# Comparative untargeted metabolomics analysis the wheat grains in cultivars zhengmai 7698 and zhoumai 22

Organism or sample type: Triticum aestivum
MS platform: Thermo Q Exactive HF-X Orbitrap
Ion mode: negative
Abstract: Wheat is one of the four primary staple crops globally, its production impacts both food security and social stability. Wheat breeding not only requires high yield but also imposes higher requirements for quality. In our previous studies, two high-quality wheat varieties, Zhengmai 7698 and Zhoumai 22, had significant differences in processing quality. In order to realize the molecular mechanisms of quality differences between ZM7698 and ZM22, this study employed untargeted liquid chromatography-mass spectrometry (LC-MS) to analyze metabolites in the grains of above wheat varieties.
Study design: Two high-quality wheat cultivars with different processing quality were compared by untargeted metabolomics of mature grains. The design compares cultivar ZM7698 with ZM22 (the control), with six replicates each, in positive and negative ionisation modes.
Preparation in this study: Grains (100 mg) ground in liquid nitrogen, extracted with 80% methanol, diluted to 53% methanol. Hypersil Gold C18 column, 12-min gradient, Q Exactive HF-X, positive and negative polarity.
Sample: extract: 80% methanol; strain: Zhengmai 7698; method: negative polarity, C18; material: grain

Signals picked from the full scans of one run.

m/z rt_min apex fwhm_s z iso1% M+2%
441.1172 5.64 4.7e6 4 - - -
195.0632 5.64 4.1e6 5 - - -
371.1348 5.64 3.3e6 5 - - -
353.1032 5.64 2.8e6 4 - - -
175.1122 5.64 2.4e6 6 - - -
329.1398 5.64 1.7e6 4 - - -
162.0315 5.64 1.7e6 9 - - -
421.1485 5.64 1.6e6 4 - - -
181.0864 5.64 1.5e6 6 - - -
153.0549 5.64 1.4e6 4 - - -
435.1877 5.64 1.4e6 4 - - -
147.0443 5.65 5.7e6 4 - - -
236.9792 5.65 4.2e6 13 - - -
177.0551 5.65 3.6e6 5 - - -
371.1140 5.65 3.4e6 6 - - -
331.0209 5.65 3.1e6 66 - - -
343.0824 5.65 2.0e6 5 - - -
311.1179 5.65 1.8e6 4 - - -
317.1608 5.65 1.5e6 6 - - -
327.1241 5.66 4.1e6 5 1 25 -
551.3080 5.66 3.2e6 28 - - -
319.1399 5.66 1.9e6 4 - - -
157.0862 5.66 1.7e6 5 - - -
403.2340 5.66 1.7e6 21 - - -
441.1766 5.66 1.4e6 6 - - -
271.0614 5.66 1.3e6 3 - - -
439.1018 5.66 1.3e6 7 - - -
623.3292 5.66 1.3e6 5 - - -
697.3665 5.66 1.2e6 13 - - -
259.1188 5.66 1.1e6 4 - - -
193.1228 5.66 1.0e6 2 - - -
375.1273 5.67 7.1e6 5 1 14 -
405.1770 5.67 5.9e6 5 1 21 -
199.0583 5.67 4.2e6 5 - - -
433.2089 5.67 3.8e6 21 - - -
579.3395 5.67 3.0e6 8 1 30 -
198.9820 5.67 2.7e6 49 - - -
443.1149 5.67 1.7e6 4 - - -
427.1591 5.67 1.7e6 4 - - -
246.9835 5.67 1.7e6 27 - - -
251.0966 5.67 1.5e6 4 - - -
345.0376 5.67 1.4e6 24 - - -
595.1823 5.67 1.1e6 4 - - -
149.0011 5.67 1.1e6 18 - - -
154.9917 5.68 6.7e6 31 - - -
188.9972 5.68 4.7e6 35 - - -
265.0719 5.68 4.6e6 5 - - -
495.2453 5.68 2.9e6 7 - - -
175.0395 5.68 2.7e6 4 - - -
165.0550 5.68 2.6e6 5 - - -
333.0595 5.68 1.9e6 4 - - -
287.0538 5.68 1.9e6 4 - - -
284.9813 5.68 1.8e6 19 - - -
433.2450 5.68 1.6e6 11 - - -
306.0769 5.68 1.4e6 9 - - -
160.0396 5.68 1.3e6 2 - - -
355.0414 5.68 1.3e6 5 - - -
155.0115 5.68 1.2e6 29 - - -
597.2401 5.68 1.2e6 2 - - -
311.0928 5.68 1.1e6 4 - - -
261.1345 5.69 8.3e6 4 1 14 -
217.1079 5.69 5.9e6 4 - - -
301.0107 5.69 4.6e6 52 - - -
134.0364 5.69 3.1e6 12 - - -
433.1332 5.69 2.9e6 4 - - -
239.0900 5.69 1.8e6 4 - - -
641.2247 5.69 1.5e6 3 - - -
205.0287 5.69 1.4e6 31 - - -
319.2128 5.69 1.2e6 8 - - -
139.0755 5.70 6.7e6 5 - - -
137.0962 5.70 4.3e6 6 - - -
429.1769 5.70 3.0e6 4 - - -
303.0270 5.70 3.0e6 36 - - -
603.3008 5.70 2.9e6 7 - - -
128.9955 5.70 2.5e6 56 - - -
273.0354 5.70 2.4e6 5 - - -
121.0648 5.70 1.9e6 6 - - -
251.0537 5.70 1.5e6 3 - - -
543.2091 5.70 1.4e6 2 - - -
583.3342 5.70 1.4e6 8 - - -
215.1286 5.70 1.3e6 16 - - -
695.3507 5.70 1.3e6 14 - - -
349.1507 5.70 1.2e6 4 - - -
499.1825 5.70 1.1e6 2 - - -
144.0446 5.71 5.8e6 4 - - -
537.3292 5.71 5.3e6 18 - - -
475.2189 5.71 2.4e6 5 - - -
361.2237 5.71 1.9e6 11 - - -
483.1451 5.71 1.7e6 3 - - -
547.2766 5.71 1.5e6 15 - - -
451.1818 5.71 1.1e6 2 - - -
151.1120 5.72 8.2e6 4 - - -
135.0806 5.72 4.8e6 5 - - -
299.1502 5.72 2.0e6 7 - - -
453.0807 5.72 1.9e6 4 - - -
261.0745 5.72 1.4e6 2 - - -
331.0783 5.72 1.2e6 3 - - -
273.0772 5.72 1.1e6 3 - - -
285.0364 5.72 1.0e6 12 - - -
182.9869 5.73 6.2e6 34 - - -
202.9931 5.73 5.0e6 47 - - -
309.1323 5.73 5.0e6 5 - - -
193.0867 5.73 4.5e6 4 - - -
241.1081 5.73 3.1e6 5 - - -
203.1285 5.73 2.3e6 5 - - -
227.0131 5.73 2.2e6 41 - - -
271.1554 5.73 2.0e6 21 - - -
135.0054 5.73 1.9e6 32 - - -
251.1290 5.73 1.2e6 4 - - -
280.9527 5.73 1.2e6 3 - - -
358.2240 5.73 1.0e6 4 - - -
207.0296 5.74 6.1e6 4 - - -
223.0610 5.74 5.1e6 5 - - -
359.2079 5.74 4.3e6 13 - - -
207.0048 5.74 3.0e6 21 - - -
437.2031 5.74 2.7e6 6 - - -
415.1976 5.74 2.2e6 8 - - -
191.0347 5.74 1.6e6 4 - - -
226.0067 5.74 1.6e6 4 - - -
119.0492 5.74 1.5e6 6 - - -
680.3588 5.74 1.5e6 9 - - -
161.0015 5.74 1.3e6 35 - - -
317.1971 5.74 1.2e6 11 - - -
171.0656 5.75 5.6e6 5 - - -
279.0912 5.75 3.5e6 7 - - -
127.0754 5.75 3.2e6 5 - - -
371.0776 5.75 2.8e6 5 - - -
147.0054 5.75 2.1e6 38 - - -
261.0356 5.75 1.6e6 4 - - -
231.1237 5.75 1.4e6 3 - - -
327.0878 5.75 1.0e6 6 - - -
621.2197 5.76 1.8e6 4 - - -
1272.5491 5.76 1.6e6 4 - - -
1253.2090 5.76 1.4e6 3 - - -
503.3233 5.76 1.4e6 3 - - -
241.1445 5.76 1.3e6 2 - - -
621.3139 5.76 1.2e6 3 - - -
230.9885 5.77 7.9e6 14 - - -
363.0273 5.77 2.6e6 60 - - -
577.3237 5.77 2.3e6 13 - - -
695.4023 5.77 2.0e6 4 - - -
319.1400 5.77 1.6e6 3 - - -
178.9921 5.78 5.1e6 35 - - -
197.0026 5.78 4.6e6 51 - - -
152.9960 5.78 4.4e6 57 - - -
325.1083 5.78 3.4e6 5 - - -
534.3008 5.78 3.2e6 17 - - -
169.0073 5.78 3.1e6 22 - - -
287.0323 5.78 2.9e6 28 - - -
331.1187 5.78 2.1e6 4 - - -
723.3821 5.78 1.9e6 14 - - -
449.2025 5.78 1.6e6 6 - - -
681.3712 5.79 4.8e6 11 1 34 -
679.3555 5.79 4.1e6 14 - - -
253.0101 5.79 3.4e6 45 - - -
263.1290 5.79 3.2e6 4 - - -
175.0969 5.79 2.4e6 4 - - -
197.1179 5.79 1.9e6 6 - - -
210.9822 5.79 1.6e6 25 - - -
297.1134 5.79 1.3e6 3 - - -
601.2868 5.79 1.1e6 6 - - -
324.0172 5.79 1.0e6 4 - - -
231.0245 5.79 1.0e6 5 - - -
289.0110 5.80 5.5e6 48 - - -
373.0882 5.80 4.7e6 5 - - -
193.0080 5.80 2.9e6 16 - - -
441.0754 5.80 2.7e6 4 - - -
175.1121 5.80 1.8e6 4 - - -
465.0387 5.80 1.4e6 12 - - -
201.0135 5.80 1.2e6 9 - - -
509.2605 5.81 5.3e6 7 1 27 -
375.1663 5.81 3.4e6 4 - - -
375.1041 5.81 3.0e6 4 - - -
499.2326 5.81 2.7e6 2 - - -
767.3720 5.81 2.6e6 11 - - -
138.0187 5.81 2.5e6 4 - - -
531.2814 5.81 2.3e6 26 - - -
497.2166 5.81 1.8e6 2 - - -
677.3399 5.81 1.7e6 10 - - -
509.0635 5.81 1.4e6 2 - - -
275.1866 5.81 1.2e6 5 - - -
305.0230 5.82 6.5e6 25 - - -
319.0014 5.82 6.4e6 49 - - -
333.0177 5.82 5.9e6 38 - - -
321.0172 5.82 5.7e6 39 - - -
271.0008 5.82 4.7e6 39 - - -
413.0248 5.82 3.5e6 46 - - -
221.0033 5.82 3.3e6 43 - - -
132.9897 5.82 2.8e6 58 - - -
283.0201 5.82 2.7e6 47 - - -
315.0274 5.82 2.7e6 34 - - -
335.0334 5.82 2.5e6 30 - - -
355.0828 5.82 2.4e6 5 - - -
259.0196 5.82 2.0e6 32 - - -
123.0804 5.82 1.9e6 4 - - -
357.1922 5.82 1.7e6 22 - - -
765.3562 5.82 1.6e6 12 - - -
377.0441 5.82 1.1e6 13 - - -
322.9779 5.82 1.1e6 11 - - -
248.9792 5.83 6.4e6 6 - - -
